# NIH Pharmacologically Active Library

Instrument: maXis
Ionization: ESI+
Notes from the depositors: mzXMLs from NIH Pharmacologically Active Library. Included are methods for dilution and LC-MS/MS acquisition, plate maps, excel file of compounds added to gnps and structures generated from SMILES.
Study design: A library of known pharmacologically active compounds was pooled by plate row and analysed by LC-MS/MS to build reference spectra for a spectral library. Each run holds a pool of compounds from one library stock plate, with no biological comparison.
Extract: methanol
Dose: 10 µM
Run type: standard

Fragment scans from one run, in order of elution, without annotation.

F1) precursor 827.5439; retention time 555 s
(754.514, 100) (93.075, 42) (310.870, 40) (124.069, 39) (475.443, 37) (336.264, 36) (602.718, 36) (525.722, 33) (706.957, 33) (757.420, 33) (407.116, 32) (470.267, 32) (754.465, 31) (581.375, 30) (462.718, 29) (216.932, 27) (774.746, 27) (250.180, 26)

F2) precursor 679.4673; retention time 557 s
(204.951, 100) (679.460, 67) (182.010, 56) (123.113, 43) (332.766, 42) (469.137, 37) (139.902, 36) (584.725, 36) (366.722, 35) (510.375, 35) (567.399, 34) (234.912, 33) (250.898, 33) (392.886, 33) (582.821, 33) (485.834, 31) (139.114, 31) (220.920, 30)

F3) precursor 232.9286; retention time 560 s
(140.914, 100) (158.925, 61) (204.957, 49) (176.937, 47) (208.894, 45) (132.935, 44) (214.914, 43) (110.975, 39) (173.941, 39) (193.911, 39) (133.103, 39) (203.080, 39) (175.902, 38) (97.994, 36) (202.845, 35) (209.936, 35) (224.046, 35) (159.104, 34)

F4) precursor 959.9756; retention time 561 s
(214.920, 100) (232.931, 69) (380.898, 53) (903.737, 44) (154.090, 39) (636.831, 37) (660.985, 37) (359.368, 35) (714.573, 32) (158.933, 31) (276.923, 31) (691.301, 30) (861.607, 30) (215.919, 30) (265.909, 30) (525.422, 27) (170.937, 27) (220.941, 27)

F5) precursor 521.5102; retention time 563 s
(214.914, 100) (446.801, 54) (363.364, 49) (157.941, 46) (351.850, 46) (134.995, 44) (186.930, 44) (433.958, 44) (329.831, 43) (244.822, 40) (428.799, 40) (453.936, 40) (203.097, 39) (232.866, 39) (469.042, 39) (142.913, 36) (284.838, 36) (188.909, 35)

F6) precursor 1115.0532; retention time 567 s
(194.031, 100) (196.033, 72) (245.239, 16) (830.082, 16) (49.076, 13) (174.006, 13) (68.016, 12) (887.991, 12) (992.179, 12) (195.036, 11) (922.459, 11) (148.979, 11) (169.025, 11) (164.011, 11) (197.028, 11) (948.012, 11) (185.965, 10) (867.523, 10)

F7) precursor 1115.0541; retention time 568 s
(196.031, 100) (194.035, 93) (195.041, 30) (197.035, 25) (193.152, 21) (180.835, 20) (197.106, 19) (200.012, 18) (984.152, 17) (894.873, 17) (981.862, 17) (178.012, 16) (922.018, 16) (873.649, 16) (176.024, 14) (165.004, 14) (899.410, 14) (1011.540, 14)

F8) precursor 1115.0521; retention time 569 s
(194.033, 100) (196.033, 50) (195.034, 29) (135.840, 22) (107.961, 19) (873.660, 19) (197.036, 18) (933.470, 18) (193.986, 17) (248.906, 17) (823.563, 16) (155.978, 15) (212.006, 15) (849.264, 14) (136.074, 14) (176.016, 14) (193.025, 14) (196.101, 13)

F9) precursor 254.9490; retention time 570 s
(183.910, 100) (165.901, 61) (188.899, 52) (213.973, 51) (124.893, 50) (178.918, 50) (195.906, 49) (185.921, 48) (163.024, 47) (168.919, 47) (198.037, 47) (177.902, 46) (184.932, 46) (167.909, 45) (181.937, 43) (156.894, 41) (171.104, 40) (202.873, 40)

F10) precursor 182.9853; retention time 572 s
(101.950, 100) (116.986, 53) (140.949, 51) (97.969, 50) (113.966, 47) (169.077, 45) (112.956, 44) (80.098, 43) (100.932, 42) (116.970, 42) (98.887, 39) (178.921, 37) (86.017, 32) (119.956, 30) (98.960, 25) (119.995, 14)

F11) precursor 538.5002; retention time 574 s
(386.477, 100) (271.209, 66) (334.740, 61) (399.752, 60) (426.272, 59) (372.092, 56) (424.974, 50) (222.951, 49) (269.942, 49) (318.973, 47) (468.124, 46) (450.794, 44) (350.742, 43) (488.746, 42) (349.766, 41) (368.825, 41) (279.289, 39) (377.882, 39)

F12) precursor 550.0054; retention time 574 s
(186.944, 100) (456.811, 100) (115.959, 95) (339.927, 90) (379.838, 90) (336.242, 85) (404.807, 83) (502.709, 81) (317.173, 80) (532.227, 80) (97.080, 78) (341.890, 78) (373.884, 78) (412.071, 78) (155.987, 76) (360.792, 76) (381.251, 75) (439.448, 75)

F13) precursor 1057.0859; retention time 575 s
(943.966, 100) (825.826, 62) (852.981, 53) (73.949, 51) (861.875, 44) (842.607, 43) (854.318, 39) (946.018, 39) (971.765, 39) (817.451, 38) (875.331, 37) (921.999, 36) (945.029, 35) (893.753, 31) (741.542, 30) (914.912, 28) (541.724, 27) (944.014, 27)

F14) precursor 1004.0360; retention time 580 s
(943.992, 100) (123.941, 48) (102.087, 44) (482.303, 44) (517.866, 43) (721.639, 43) (786.028, 43) (755.586, 40) (775.361, 37) (857.552, 33) (260.063, 32) (944.063, 32) (451.911, 30) (626.969, 30) (813.569, 30) (922.002, 30) (770.508, 29) (822.844, 28)

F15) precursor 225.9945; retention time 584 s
(138.960, 100) (118.940, 77) (101.950, 60) (145.994, 45) (78.024, 43) (168.924, 43) (114.952, 41) (116.951, 40) (136.944, 40) (128.931, 39) (113.976, 38) (116.928, 38) (152.864, 38) (156.978, 36) (115.942, 34) (177.914, 34) (129.946, 33) (167.909, 30)

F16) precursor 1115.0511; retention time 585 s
(194.034, 100) (196.035, 39) (192.021, 24) (195.037, 24) (48.049, 16) (974.056, 16) (619.986, 16) (176.020, 15) (195.088, 15) (877.713, 15) (501.951, 14) (150.991, 13) (202.024, 12) (910.523, 12) (922.037, 12) (171.862, 12) (204.027, 12) (575.750, 12)

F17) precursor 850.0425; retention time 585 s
(808.001, 100) (649.171, 35) (788.457, 34) (708.827, 33) (587.158, 33) (259.056, 32) (567.717, 31) (175.986, 29) (523.940, 27) (580.742, 27) (693.946, 27) (675.967, 27) (723.630, 27) (460.896, 26) (785.080, 25) (563.976, 24) (581.735, 24) (489.895, 23)

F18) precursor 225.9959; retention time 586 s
(104.957, 100) (163.943, 58) (137.959, 51) (149.010, 49) (120.956, 48) (181.950, 48) (101.950, 47) (138.961, 43) (146.068, 43) (118.939, 42) (174.983, 42) (178.913, 42) (179.910, 42) (146.962, 40) (102.942, 39) (202.973, 39) (145.924, 38) (139.966, 34)

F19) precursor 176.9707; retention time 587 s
(117.933, 100) (145.055, 49) (99.065, 39) (175.118, 38) (128.011, 21) (146.955, 7)

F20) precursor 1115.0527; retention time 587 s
(194.035, 100) (196.032, 23) (195.033, 23) (149.015, 16) (192.012, 15) (887.475, 13) (125.892, 13) (164.019, 13) (167.953, 13) (191.108, 13) (660.703, 13) (213.993, 12) (250.189, 12) (191.061, 12) (624.892, 11) (962.518, 11) (206.027, 10) (604.219, 10)

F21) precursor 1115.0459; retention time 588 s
(194.032, 100) (196.029, 27) (197.056, 17) (179.025, 16) (90.876, 15) (597.739, 14) (863.109, 13) (195.038, 13) (223.992, 13) (186.791, 13) (717.635, 12) (94.026, 12) (175.947, 12) (49.012, 12) (910.865, 11) (192.008, 10) (807.359, 10) (198.021, 10)

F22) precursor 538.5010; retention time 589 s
(395.474, 100) (298.918, 61) (433.946, 57) (307.859, 56) (356.288, 54) (248.925, 49) (356.754, 48) (425.824, 48) (343.810, 47) (247.930, 46) (267.996, 45) (367.832, 45) (229.926, 44) (411.966, 44) (340.941, 42) (463.720, 42) (246.913, 40) (250.835, 39)

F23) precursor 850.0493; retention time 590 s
(807.979, 100) (638.112, 43) (637.162, 40) (646.147, 40) (675.969, 40) (615.810, 39) (809.025, 36) (552.006, 36) (655.958, 35) (559.245, 33) (618.164, 33) (613.644, 32) (810.047, 32) (808.993, 30) (599.799, 29) (256.965, 28) (523.944, 26) (773.893, 26)

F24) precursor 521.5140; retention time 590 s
(342.866, 100) (507.900, 95) (233.033, 93) (372.746, 93) (500.783, 93) (152.043, 91) (451.501, 91) (475.760, 88) (150.892, 86) (454.801, 86) (215.031, 84) (433.931, 84) (453.944, 81) (285.161, 79) (401.330, 79) (434.846, 79) (349.216, 77) (224.902, 72)

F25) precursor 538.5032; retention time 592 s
(395.483, 100) (480.495, 41) (496.144, 35) (150.958, 32) (226.879, 29) (281.826, 29) (274.948, 29) (371.306, 28) (225.057, 27) (295.182, 26) (341.901, 26) (419.848, 26) (168.027, 24) (321.930, 24) (432.938, 24) (246.919, 23) (327.222, 22) (412.835, 20)

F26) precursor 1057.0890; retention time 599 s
(136.073, 100) (943.990, 95) (944.993, 62) (140.027, 43) (454.827, 42) (758.138, 39) (901.380, 39) (945.978, 37) (577.265, 33) (658.852, 32) (675.700, 32) (912.927, 32) (556.842, 31) (782.627, 30) (829.388, 28) (319.165, 27) (944.950, 27) (386.759, 26)
